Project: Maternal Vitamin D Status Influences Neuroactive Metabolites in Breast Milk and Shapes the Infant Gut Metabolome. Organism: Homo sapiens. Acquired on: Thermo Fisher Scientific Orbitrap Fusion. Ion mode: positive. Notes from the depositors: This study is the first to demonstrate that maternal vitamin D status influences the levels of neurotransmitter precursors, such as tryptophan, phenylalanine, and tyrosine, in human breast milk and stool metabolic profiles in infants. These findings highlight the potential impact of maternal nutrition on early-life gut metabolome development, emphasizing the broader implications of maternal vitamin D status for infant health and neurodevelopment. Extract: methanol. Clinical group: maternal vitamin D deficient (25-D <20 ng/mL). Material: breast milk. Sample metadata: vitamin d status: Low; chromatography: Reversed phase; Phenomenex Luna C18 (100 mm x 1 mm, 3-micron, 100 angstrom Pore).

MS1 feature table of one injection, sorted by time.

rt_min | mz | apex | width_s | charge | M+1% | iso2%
35.13 | 283.1750 | 1.8e4 | 65 | - | - | -
35.15 | 344.2279 | 1.7e4 | 52 | - | - | -
35.15 | 110.5218 | 1.6e4 | 4 | - | - | -
35.16 | 403.1346 | 2.0e4 | 23 | - | - | -
35.16 | 471.2457 | 1.1e4 | 19 | - | - | -
35.16 | 543.2849 | 9.2e4 | 29 | - | - | -
35.16 | 371.3003 | 8.9e4 | 2 | - | - | -
35.16 | 149.9308 | 5.6e4 | 66 | - | - | -
35.17 | 173.0302 | 1.7e4 | 46 | - | - | -
35.17 | 615.3420 | 1.5e4 | 28 | - | - | -
35.17 | 371.3971 | 1.3e4 | 3 | - | - | -
35.18 | 371.3543 | 1.5e4 | 7 | - | - | -
35.19 | 241.8838 | 2.0e4 | 50 | - | - | -
35.19 | 110.5216 | 2.4e4 | 3 | - | - | -
35.20 | 150.0142 | 2.6e4 | 68 | - | - | -
35.20 | 371.2633 | 2.6e4 | 8 | - | - | -
35.20 | 132.0036 | 1.6e4 | 71 | - | - | -
35.21 | 544.2873 | 3.2e4 | 26 | - | - | -
35.21 | 148.0185 | 3.0e4 | 90 | - | - | -
35.22 | 390.2834 | 1.5e4 | 16 | - | - | -
35.22 | 186.9607 | 1.2e4 | 4 | - | - | -
35.23 | 205.0171 | 1.4e4 | 31 | - | - | -
35.23 | 369.3194 | 2.0e4 | 8 | - | - | -
35.23 | 372.3010 | 1.7e4 | 8 | - | - | -
35.23 | 186.9506 | 1.1e4 | 7 | - | - | -
35.25 | 188.9576 | 6.1e4 | 30 | - | - | -
35.25 | 371.4018 | 2.1e4 | 11 | - | - | -
35.26 | 112.5197 | 2.3e4 | 15 | - | - | -
35.26 | 100.0139 | 2.0e4 | 7 | - | - | -
35.28 | 282.9103 | 3.6e4 | 47 | - | - | -
35.28 | 158.9570 | 1.1e4 | 3 | - | - | -
35.29 | 371.3005 | 9.4e4 | 4 | 1 | 24 | -
35.29 | 306.8918 | 2.1e4 | 73 | - | - | -
35.30 | 100.0140 | 1.9e4 | 19 | - | - | -
35.30 | 371.3805 | 1.2e4 | 16 | - | - | -
35.31 | 110.5218 | 2.5e4 | 7 | - | - | -
35.31 | 371.3471 | 1.8e4 | 15 | - | - | -
35.31 | 434.3006 | 1.2e4 | 9 | - | - | -
35.31 | 371.3609 | 1.7e4 | 6 | - | - | -
35.33 | 372.3319 | 2.4e4 | 10 | - | - | -
